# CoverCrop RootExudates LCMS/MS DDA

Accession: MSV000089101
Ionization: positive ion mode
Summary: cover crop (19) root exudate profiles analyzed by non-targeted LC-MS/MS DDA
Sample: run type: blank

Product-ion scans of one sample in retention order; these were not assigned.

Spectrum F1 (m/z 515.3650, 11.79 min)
mz,intensity
149.1265,21
231.1016,26
249.1828,28
258.1219,29
261.1440,31
277.1874,50
299.1699,22
307.1834,30
327.1652,22
360.2903,22
386.3198,22
393.1597,34
453.3913,23
474.2607,24
497.2972,25
497.3761,25
498.5092,22
515.3633,100

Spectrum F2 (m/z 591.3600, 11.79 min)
mz,intensity
173.1713,15
191.1850,13
193.1226,12
220.0397,9
233.1852,13
237.1541,32
278.1422,18
313.1776,11
352.9646,14
357.0794,13
380.2325,17
420.4735,11
433.2800,11
455.1168,14
544.1591,11
554.8752,10
573.1483,11
591.3673,100

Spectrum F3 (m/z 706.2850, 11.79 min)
mz,intensity
118.9760,7
239.0246,6
245.1243,9
310.9625,8
343.1392,5
347.0830,6
407.8347,6
447.0610,7
477.1061,8
495.4751,5
565.2701,100
565.3028,9
566.2818,36
605.8583,9
615.4045,7
620.1866,11
632.1907,7
666.9314,11

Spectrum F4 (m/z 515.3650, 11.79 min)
mz,intensity
80.0549,48
137.0169,50
177.0287,45
189.0540,57
206.1222,45
207.1358,50
216.1810,60
223.1119,48
231.1752,79
233.0805,64
300.9921,67
373.0993,57
379.1873,57
381.1018,64
383.1485,100
415.1705,69
458.2167,50
475.2898,55

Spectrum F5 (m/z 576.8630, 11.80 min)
mz,intensity
196.9751,66
207.1462,49
301.2413,51
326.2935,71
332.1357,49
360.2526,49
376.3126,49
396.3009,51
405.2325,51
450.8196,85
459.2333,61
484.3044,49
491.1748,51
525.2267,59
528.3610,61
537.3441,56
541.2283,49
549.2781,100

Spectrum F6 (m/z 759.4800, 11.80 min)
mz,intensity
283.0477,10
284.2679,6
297.1737,6
326.9038,5
355.0879,6
397.1982,7
415.3938,5
416.3315,7
428.3173,9
430.0758,8
476.3252,6
491.0017,5
518.8078,6
598.4312,12
605.5429,6
678.2860,9
722.5012,8
759.4895,100

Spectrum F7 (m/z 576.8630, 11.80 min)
mz,intensity
123.1221,72
153.0891,50
209.0780,70
218.0526,50
222.1506,40
284.1464,56
331.1377,78
361.2651,52
366.2832,40
378.1743,48
393.2485,54
458.2691,66
471.3210,46
478.3246,38
521.9368,100
531.2768,62
559.3929,40
575.1329,66

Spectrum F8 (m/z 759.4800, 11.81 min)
mz,intensity
130.0367,29
224.0985,100
281.0454,35
313.2863,29
366.9567,43
401.2915,68
406.9616,29
416.3427,29
505.1219,37
559.0726,29
566.2449,44
577.5272,35
625.4016,32
666.9968,32
710.6839,39
714.0860,39
718.3465,37
718.9701,32

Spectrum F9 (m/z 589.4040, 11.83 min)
mz,intensity
90.0677,12
139.0760,12
189.9664,11
219.7908,15
230.1477,18
238.1469,19
242.9313,16
279.2223,12
309.3282,29
371.2151,23
389.9441,11
439.2924,14
474.2837,12
491.3418,11
541.2757,20
554.3796,43
555.3578,18
589.4104,100

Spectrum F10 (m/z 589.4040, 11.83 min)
mz,intensity
112.1098,43
115.1100,64
195.0653,45
203.1703,60
225.8819,51
247.1410,74
283.1466,100
304.1591,40
309.3213,45
345.1204,45
375.1479,45
405.2455,91
420.8716,47
451.2361,53
460.7532,47
461.2903,45
530.3699,64
573.2817,51

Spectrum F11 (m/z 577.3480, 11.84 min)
mz,intensity
130.0372,71
245.0779,43
272.1293,52
275.1638,100
301.0840,81
312.8378,52
324.2003,45
325.2050,67
406.1817,45
441.2851,43
441.8055,55
479.3694,50
491.1211,71
507.0544,67
546.2200,48
550.4389,52
559.3533,45
563.4865,62

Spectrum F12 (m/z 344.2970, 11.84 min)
mz,intensity
88.0245,10
91.0528,13
134.0937,12
148.0291,10
158.1063,17
159.0006,11
182.1067,13
202.0099,10
204.1047,21
232.1379,32
238.1251,10
245.0308,18
257.1374,10
261.1521,26
262.1279,11
300.1651,10
328.2134,11
344.2938,100

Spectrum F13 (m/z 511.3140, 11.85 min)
mz,intensity
95.0566,57
120.9444,49
122.9237,78
123.9373,49
139.9099,49
155.9334,51
232.0352,84
283.1800,65
283.2648,65
319.1598,78
389.2482,57
399.2312,59
435.2172,54
455.1996,51
470.3070,89
471.1498,54
473.3246,92
494.0197,100

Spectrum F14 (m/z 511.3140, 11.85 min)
mz,intensity
62.9798,29
97.1031,29
101.0652,68
133.0876,66
174.8878,32
215.1445,46
218.9360,29
256.1704,40
267.0902,29
276.2164,100
327.1968,35
332.0025,31
332.8848,29
385.1842,37
452.3312,32
453.1025,29
469.3485,35
488.5782,34

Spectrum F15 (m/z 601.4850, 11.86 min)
mz,intensity
89.0640,40
159.1163,42
209.1227,44
221.2047,44
249.1912,44
292.1876,100
293.2033,86
315.9863,51
370.0769,37
372.2344,37
429.1182,40
430.2537,42
439.3288,67
533.8415,67
535.3578,75
559.2986,54
568.3738,40
569.2443,47

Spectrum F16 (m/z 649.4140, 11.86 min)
mz,intensity
89.0568,55
181.0833,50
277.9285,100
331.2073,52
338.2580,67
369.3966,52
415.3295,81
417.1992,55
448.2897,48
480.8787,45
509.4498,48
536.9581,62
550.2489,60
556.5403,55
574.2141,55
607.5176,52
612.7433,100
640.8973,50

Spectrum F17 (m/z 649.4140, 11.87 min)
mz,intensity
125.0753,8
250.1836,7
338.0964,6
367.0865,7
380.1175,7
383.0708,6
384.0981,12
390.2299,16
396.3131,7
403.1161,7
434.2666,7
449.1443,6
458.3522,8
614.8045,8
637.3667,7
638.3298,9
641.8665,10
649.4158,100

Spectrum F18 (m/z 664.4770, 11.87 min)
mz,intensity
111.0799,4
211.2077,12
239.2371,4
245.8511,6
286.1738,4
336.9501,6
337.1320,5
378.7472,10
385.1779,6
418.2238,5
449.8050,5
464.0706,5
505.9506,9
517.1876,7
523.4709,100
524.4755,44
562.4244,5
621.4561,10

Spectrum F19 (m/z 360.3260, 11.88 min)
mz,intensity
73.0467,49
89.0032,68
91.0520,54
129.0703,46
133.1010,88
149.0474,83
175.0407,66
209.1381,51
213.1183,54
217.1858,83
232.1245,54
245.1377,49
302.1393,51
303.1975,100
304.1905,49
319.2234,49
320.1534,51
320.2303,63

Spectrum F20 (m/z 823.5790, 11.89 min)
mz,intensity
479.2811,8
595.9705,4
622.0312,5
628.1127,3
649.4139,6
649.5400,5
659.4288,3
671.2249,4
673.9329,4
675.3746,3
724.3860,3
726.6733,4
727.9664,3
776.4922,4
823.5785,100

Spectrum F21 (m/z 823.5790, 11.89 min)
mz,intensity
156.0404,44
274.9554,74
361.2325,42
429.8772,42
447.2492,54
475.4020,86
517.4088,38
521.1144,40
571.2274,38
620.3346,50
621.2527,40
622.9937,42
651.1932,40
723.7592,40
742.9565,68
773.8300,46
784.7792,58
818.0433,100

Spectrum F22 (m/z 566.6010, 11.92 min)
mz,intensity
126.0716,25
135.1031,28
234.1083,21
250.1885,25
282.1866,24
291.2022,28
311.3272,48
312.0851,25
358.3755,24
367.1948,49
369.7982,24
388.2056,24
405.7142,85
461.4001,80
496.8312,33
515.4399,28
530.9097,75
552.3813,100

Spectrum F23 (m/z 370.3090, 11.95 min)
mz,intensity
103.0585,43
146.1024,37
149.1007,43
152.0783,36
152.1229,49
158.1001,46
169.0929,33
172.1170,34
181.1070,55
187.1030,42
230.0841,33
251.1232,46
260.0221,34
271.2314,36
309.2017,33
316.0870,100
334.1489,54
353.2165,57

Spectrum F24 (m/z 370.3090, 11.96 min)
mz,intensity
121.0720,16
125.0933,17
151.0684,25
159.0883,22
209.0715,20
217.0389,16
245.2522,25
260.0146,25
260.0262,39
261.1443,27
307.0741,22
316.0895,100
325.1976,16
328.0974,29
329.0814,17
329.2668,17
330.2945,20
340.2254,25

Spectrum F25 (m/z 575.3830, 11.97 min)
mz,intensity
133.0827,31
144.0632,31
162.0777,44
180.9925,33
261.0450,39
263.0209,34
265.2798,38
272.1552,34
310.2769,33
367.2045,100
423.2420,57
426.3729,51
431.7667,38
447.3186,38
491.1853,43
522.2534,79
539.1653,70
542.7358,34

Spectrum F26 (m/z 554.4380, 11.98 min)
mz,intensity
87.0489,24
89.0601,64
111.1213,19
118.0523,23
123.0775,19
127.1471,19
133.0859,29
133.0941,100
134.0863,21
168.9902,19
223.0561,27
234.8918,21
327.0439,53
471.6712,41
487.1307,46
514.3273,21
519.3881,21
537.4320,51

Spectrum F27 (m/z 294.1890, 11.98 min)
mz,intensity
103.0576,41
105.0699,61
135.0823,49
149.0551,49
157.0933,57
165.0456,59
177.1683,100
181.0923,43
194.0966,74
196.1151,63
199.0380,88
202.1375,63
209.0715,47
210.1216,80
225.1374,41
264.1558,57
277.2267,45
279.1192,55

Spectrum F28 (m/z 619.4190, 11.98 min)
mz,intensity
136.0705,79
206.8944,55
290.1779,55
301.2685,63
364.1789,66
408.3752,95
423.3061,53
425.1594,66
428.9724,68
516.2750,87
516.3254,66
530.1523,74
530.9594,53
534.8155,53
539.0125,84
575.3749,79
590.8702,55
598.9014,100

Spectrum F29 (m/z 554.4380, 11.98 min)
mz,intensity
119.0779,22
133.0901,100
147.0857,25
177.1193,26
212.1506,24
222.1713,22
264.2678,29
270.1387,37
299.2978,29
324.1650,25
327.2125,45
355.0791,63
364.1317,23
416.0946,42
468.2720,24
491.3754,40
509.3638,26
537.4351,25

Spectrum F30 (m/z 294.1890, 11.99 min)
mz,intensity
123.0782,31
133.0624,33
135.0795,66
170.9052,36
182.1007,38
182.1075,36
184.1237,56
196.1206,58
199.0292,43
210.0913,32
210.1323,43
221.1282,36
224.1478,57
250.1601,49
264.1771,44
265.1812,100
277.1122,52
279.2000,51

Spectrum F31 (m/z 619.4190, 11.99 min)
mz,intensity
182.1181,100
225.1346,91
226.1434,46
229.1553,46
256.9366,41
280.2617,54
288.2320,43
290.1553,43
292.2169,50
295.2266,54
301.1456,54
367.1904,93
381.1862,41
464.1956,54
501.3882,52
517.3298,50
579.2938,61
598.8876,46

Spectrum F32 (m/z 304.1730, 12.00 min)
mz,intensity
91.0529,22
144.0804,23
164.0865,30
194.0925,41
208.1055,31
218.1531,22
222.1437,80
228.1302,22
234.1350,100
244.2160,30
254.1777,25
259.1290,48
259.1700,30
260.1400,30
262.1624,27
289.1465,25
302.1533,32
304.1725,98

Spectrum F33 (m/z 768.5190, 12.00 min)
mz,intensity
413.6878,3
419.3015,6
522.2267,3
541.0667,3
556.4014,5
584.4816,4
625.5524,3
626.0752,3
635.3395,3
671.2496,3
683.2425,3
711.3729,3
711.3941,5
712.4128,5
719.9194,4
727.3679,3
747.9178,6
768.5248,100

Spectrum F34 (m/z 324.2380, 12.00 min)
mz,intensity
107.0862,3
125.0981,4
125.1296,4
127.0762,3
133.0952,5
171.1101,5
179.0681,5
198.1295,9
217.1483,4
224.8760,4
242.0338,3
259.2203,3
262.1619,4
283.2517,9
283.2711,13
283.2945,10
284.0992,12
284.2943,100

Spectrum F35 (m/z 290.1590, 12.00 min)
mz,intensity
88.0841,26
109.0672,21
117.9594,22
123.0824,17
145.0694,17
148.0911,20
186.9792,26
191.0712,17
208.1160,33
232.1042,23
246.1292,21
250.2292,17
260.1420,17
260.1531,29
261.1454,71
261.1586,100
262.1494,29
275.0843,24

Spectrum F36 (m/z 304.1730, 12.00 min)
mz,intensity
72.0543,34
84.0399,38
107.0894,38
152.0535,38
199.1163,45
202.1297,38
207.1113,34
208.1078,72
226.1152,60
234.1173,47
234.1288,96
248.1066,42
255.1246,38
260.1360,38
261.1492,49
262.1586,42
263.1757,36
275.1750,100

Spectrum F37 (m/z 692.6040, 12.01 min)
mz,intensity
255.2177,3
309.2471,4
309.2763,100
309.2877,32
310.2795,11
317.1257,5
350.1956,5
361.9886,3
377.2307,6
397.3441,4
487.2300,4
489.2571,4
499.3241,4
510.8307,4
517.4374,5
607.3001,3
646.5015,5
676.4465,4

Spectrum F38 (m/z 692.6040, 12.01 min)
mz,intensity
59.0505,3
232.1642,3
294.8990,3
309.2792,100
310.2747,13
310.2857,23
311.2984,5
314.1972,3
367.1898,5
391.1241,4
397.3439,5
439.9137,5
454.2328,3
480.2632,4
621.8741,5
662.4072,4
680.6242,7
685.4473,4

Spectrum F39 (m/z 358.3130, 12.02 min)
mz,intensity
85.1004,39
95.0865,100
109.0996,42
110.1095,40
110.9743,54
116.0542,42
137.0595,46
163.0855,40
164.1418,44
173.1089,47
175.0480,46
176.0666,77
201.0323,98
205.0639,40
243.1158,68
255.0527,42
280.1065,49
326.2063,42

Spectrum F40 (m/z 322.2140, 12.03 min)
mz,intensity
56.0618,68
83.0823,36
108.0855,55
119.0819,38
135.0826,39
167.0419,80
171.1222,50
183.1135,38
195.0968,46
205.1194,36
240.1077,38
244.1111,36
265.1760,43
278.1508,38
280.3093,38
281.0241,61
281.0584,100
282.0573,55

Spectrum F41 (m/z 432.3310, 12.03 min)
mz,intensity
159.0393,35
189.0403,39
189.0502,47
237.1411,37
247.1448,51
263.0871,43
267.1286,47
295.1844,37
303.2296,41
328.2791,45
330.3003,70
336.1344,39
369.2869,39
390.2212,43
391.2026,39
391.2635,100
415.0456,37
415.3539,37

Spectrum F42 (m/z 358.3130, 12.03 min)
mz,intensity
109.0998,31
116.0519,56
116.9917,22
135.1159,20
243.1209,22
248.1630,19
259.1239,22
278.1907,20
295.2364,19
317.1844,31
317.2369,22
318.1844,30
332.1513,22
340.1902,19
340.2976,21
341.1214,23
353.9041,20
358.3137,100

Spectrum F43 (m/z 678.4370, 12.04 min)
mz,intensity
148.0823,79
177.1640,68
309.2758,74
313.2762,71
317.1320,68
355.1551,97
367.3678,91
397.3305,76
400.2007,85
434.3976,91
470.0949,74
472.9373,76
550.3375,65
588.7696,82
598.2587,100
614.7077,79
641.2492,76
662.2139,71

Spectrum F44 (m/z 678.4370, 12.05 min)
mz,intensity
103.0726,3
252.1942,4
254.3118,3
254.7676,6
263.1790,3
282.1425,3
332.1534,3
359.1021,3
430.7940,3
466.3148,3
517.2852,3
537.4734,3
543.8437,4
550.8403,3
597.7532,3
608.2588,3
621.3111,3
678.4412,100

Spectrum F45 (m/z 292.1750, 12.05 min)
mz,intensity
91.0536,57
91.0587,49
105.0619,39
110.1023,27
207.1076,36
222.1122,27
230.1524,23
235.1419,23
236.1355,25
236.1448,59
246.1033,23
248.1459,25
249.1533,29
251.1354,26
263.0811,33
274.2806,68
276.0942,25
277.0941,100

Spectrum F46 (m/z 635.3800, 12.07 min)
mz,intensity
221.1737,50
250.1746,50
278.1855,50
318.1541,85
327.1260,55
329.1686,50
384.0759,57
409.3282,50
427.1489,55
450.2658,57
494.4942,50
510.1984,50
519.1348,100
575.3694,60
578.4996,50
583.8868,82
596.2227,50
608.3827,97

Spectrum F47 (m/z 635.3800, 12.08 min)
mz,intensity
72.0759,35
109.0750,33
130.0484,33
137.1285,32
158.9611,37
181.0066,65
195.0642,36
256.2673,35
262.0832,35
354.2599,71
383.1580,37
389.3383,32
450.2652,40
468.2439,40
510.2684,79
600.2643,36
607.3634,72
607.3911,100

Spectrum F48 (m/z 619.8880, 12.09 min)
mz,intensity
123.0778,5
176.1048,8
227.0828,6
234.1192,5
320.1680,6
341.1277,6
348.7120,6
368.1929,6
368.7451,6
452.1808,6
507.2340,27
563.4705,6
570.3370,14
580.1559,5
602.3308,7
603.5145,7
603.5651,7
619.8947,100

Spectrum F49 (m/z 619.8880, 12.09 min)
mz,intensity
116.0563,43
136.0566,52
226.0603,50
240.1913,65
258.1874,61
285.1201,63
360.0807,43
366.7167,39
367.1923,56
400.1468,98
465.1735,43
561.4699,48
561.8239,41
580.2527,78
583.8854,43
617.9890,100

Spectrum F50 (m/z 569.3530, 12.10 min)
mz,intensity
89.0630,3
97.1052,4
109.0650,3
175.1441,8
239.1587,4
244.0314,3
271.1945,3
345.2097,3
367.1858,5
367.1994,3
372.0415,3
384.1545,3
423.3229,4
488.9796,3
511.4031,3
521.2830,4
523.3524,3
569.3544,100

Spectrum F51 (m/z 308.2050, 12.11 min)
mz,intensity
97.1021,22
98.9661,33
145.0587,24
147.1189,78
151.0758,21
153.0642,41
160.0904,29
165.1567,23
182.0968,29
194.1007,22
195.0067,23
209.1889,23
221.1119,28
264.1487,33
264.1790,24
292.1148,100
292.2196,33
293.2231,28

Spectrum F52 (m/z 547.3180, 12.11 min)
mz,intensity
93.0356,100
203.0673,45
249.1400,26
262.9655,28
271.1588,33
289.1004,27
291.1545,26
292.1652,34
350.0927,24
367.1852,29
391.1651,27
401.2979,23
466.1544,28
467.1821,30
507.2991,23
529.2692,28
529.3610,29
529.3834,27

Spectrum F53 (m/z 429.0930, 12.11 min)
mz,intensity
106.0807,73
159.1292,54
185.1015,54
193.1299,42
196.1126,48
213.0500,67
227.0462,54
284.0900,52
309.7041,44
310.2939,44
311.2922,81
371.2690,44
374.2662,56
389.2985,100
394.2357,73
412.2565,58
412.3580,65
414.2122,44

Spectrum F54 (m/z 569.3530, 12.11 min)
mz,intensity
87.0497,9
117.0864,8
124.9859,4
131.0721,5
133.0866,6
149.0253,4
177.1253,10
201.2124,4
286.9595,3
318.2083,9
375.2206,4
438.0753,5
486.2769,4
525.4155,4
527.1919,7
528.2891,4
552.3667,4
569.3539,100

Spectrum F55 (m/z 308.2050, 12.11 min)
mz,intensity
84.0470,22
95.0847,34
98.9831,48
122.0996,29
159.1141,37
163.0286,29
177.0967,24
182.0986,24
186.1245,31
207.0887,22
210.1334,24
222.1328,30
239.1681,28
251.1250,28
268.1164,38
281.8562,28
293.2276,44
308.2051,100

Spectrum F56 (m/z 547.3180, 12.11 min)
mz,intensity
64.9759,27
247.8692,31
275.1457,100
275.1713,24
308.0726,42
309.0801,24
314.1719,30
321.1670,25
344.8262,48
366.6653,29
431.1914,30
447.2910,46
463.0658,33
464.9536,25
479.1424,25
489.3898,28
503.1810,29
503.4418,25

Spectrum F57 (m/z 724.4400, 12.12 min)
mz,intensity
83.0508,6
89.9243,14
241.8565,5
269.9897,4
289.2011,4
432.2373,5
505.0683,6
556.0291,4
570.7773,5
607.3481,4
609.4651,10
628.6754,6
628.8718,4
656.3652,5
687.4771,12
694.4641,17
707.2579,4
724.4447,100

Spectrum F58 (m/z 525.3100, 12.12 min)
mz,intensity
133.0857,91
133.0942,59
177.1133,49
231.7554,47
250.1611,91
256.2664,60
295.1456,47
367.1916,100
369.1743,42
384.3980,49
405.2037,40
406.2293,45
408.7576,43
442.4201,62
443.1933,47
466.4478,62
484.3721,62
508.4518,40

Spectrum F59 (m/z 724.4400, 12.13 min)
mz,intensity
180.0739,5
243.1571,8
265.0533,4
270.0912,7
285.1723,9
332.9602,4
363.1874,4
370.9535,5
465.1995,5
478.7350,5
485.5876,5
518.3600,4
606.0464,4
628.0220,9
677.3295,5
694.9473,7
695.9559,6
724.4433,100

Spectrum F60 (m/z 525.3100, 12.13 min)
mz,intensity
173.0454,58
177.1131,100
180.9138,91
202.0755,77
219.0989,56
260.0675,56
265.3040,60
327.2064,51
339.2223,51
360.2257,98
363.2291,47
367.1864,56
369.1387,58
375.2377,54
407.4114,47
429.2917,49
484.3376,77
485.3604,79

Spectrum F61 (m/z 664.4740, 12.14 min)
mz,intensity
89.0605,3
121.1000,2
205.1554,2
239.2310,2
239.2427,4
310.8345,2
317.0863,2
330.1835,3
350.0611,2
462.8609,2
464.0040,2
522.3669,2
523.4733,100
524.4778,42
526.5521,2
551.9750,2
625.2845,2
628.4257,3

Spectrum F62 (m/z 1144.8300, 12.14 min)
mz,intensity
185.1292,50
259.9166,47
429.1176,80
605.3522,45
673.2573,53
732.5103,55
792.4147,53
833.6191,88
924.1270,60
941.7681,45
969.1466,100
1028.5975,45
1059.3005,62
1062.0002,65
1072.0405,45
1097.5623,65

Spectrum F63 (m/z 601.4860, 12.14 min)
mz,intensity
57.0333,12
176.0397,16
219.1759,21
221.1712,24
246.0547,18
264.1656,100
264.1803,59
270.8077,17
304.0686,12
316.1318,14
378.9818,16
463.1732,16
477.8782,13
517.9567,14
541.3130,18
541.4610,16
544.2178,16
555.3536,14

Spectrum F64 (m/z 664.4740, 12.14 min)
mz,intensity
95.0911,2
211.2120,2
239.2430,1
285.2556,1
309.1721,2
311.2481,4
444.2354,2
454.7908,2
459.2975,7
471.2843,2
506.3735,2
507.7809,2
523.4736,100
524.4702,20
524.4919,10
592.0424,5
636.3964,2
652.8987,2

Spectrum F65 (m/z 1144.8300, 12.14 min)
mz,intensity
423.7977,100
447.2188,43
717.9630,45
1037.9667,48
1043.8993,48

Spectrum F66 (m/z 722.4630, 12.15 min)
mz,intensity
226.9560,45
253.0054,37
275.0956,49
279.1801,57
348.0847,41
360.9579,43
374.1519,41
447.2913,67
448.2678,100
466.3854,41
499.2360,51
505.3167,65
555.3215,55
621.6837,39
632.4224,69
650.9268,73
663.3939,98
665.3380,57

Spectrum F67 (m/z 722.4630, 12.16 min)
mz,intensity
135.0813,42
238.1340,31
273.2198,23
284.2388,23
299.2655,24
387.2970,26
392.0789,31
395.2975,23
415.1663,41
458.0327,24
483.3984,35
517.9895,33
628.9094,24
660.5756,100
664.4314,24
689.3693,41
705.3499,25
706.2589,42

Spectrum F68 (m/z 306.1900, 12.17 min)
mz,intensity
106.0660,33
122.0934,47
123.0995,70
135.0811,33
141.0901,43
205.9395,33
208.1120,33
211.1546,82
217.1017,35
223.0526,35
223.1214,33
235.1408,33
250.9243,85
263.1308,33
264.0739,42
264.1458,32
265.0876,32
277.1880,100

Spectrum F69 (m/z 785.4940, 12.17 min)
mz,intensity
107.9735,9
123.0901,10
166.0872,12
167.9832,9
451.0525,9
501.8761,9
512.5073,14
607.4131,18
613.6275,9
627.3540,9
629.3991,11
697.3371,10
701.5623,10
707.5173,9
726.2168,25
741.4832,13
749.5487,16
785.5024,100

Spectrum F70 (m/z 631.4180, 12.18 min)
mz,intensity
117.0890,89
120.0887,100
193.1261,47
237.0937,50
298.2080,53
361.0305,61
363.1924,55
372.9090,63
399.1897,50
422.6756,71
519.2578,58
588.2322,50
591.3436,63
606.9120,55
613.1788,100
613.4207,58
614.3129,53
615.4370,53

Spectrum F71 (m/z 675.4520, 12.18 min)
mz,intensity
133.0871,50
185.0968,58
186.1260,48
199.1066,73
223.1340,54
227.1198,42
233.1734,42
244.9609,42
274.9813,42
289.1604,42
298.8102,54
301.0282,100
306.3163,42
307.8467,44
448.8840,46
507.2292,62
562.8959,46
617.4971,48

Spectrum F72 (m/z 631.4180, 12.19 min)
mz,intensity
237.0365,78
243.9539,29
266.0858,100
275.1726,25
309.0840,23
331.1139,38
350.0634,28
363.2392,27
371.1049,23
397.1640,25
404.9396,28
405.2957,24
479.2659,25
491.2602,38
491.4481,29
591.3109,42
612.4009,46
614.5038,25

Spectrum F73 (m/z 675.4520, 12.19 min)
mz,intensity
117.0925,20
122.9539,8
158.1190,7
244.1688,9
289.1618,9
375.1334,7
417.0633,10
476.0555,9
518.8130,7
535.4777,17
535.8019,9
562.8719,11
590.0969,10
595.3198,8
619.3598,7
623.5223,10
658.4185,10
675.4547,100

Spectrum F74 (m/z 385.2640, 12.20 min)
mz,intensity
55.0555,45
69.0731,53
108.0624,49
109.0992,38
135.0038,40
136.0337,62
144.0909,47
155.1070,47
169.1231,60
193.0897,100
231.1175,47
241.1021,49
247.1929,47
255.1291,74
298.1774,38
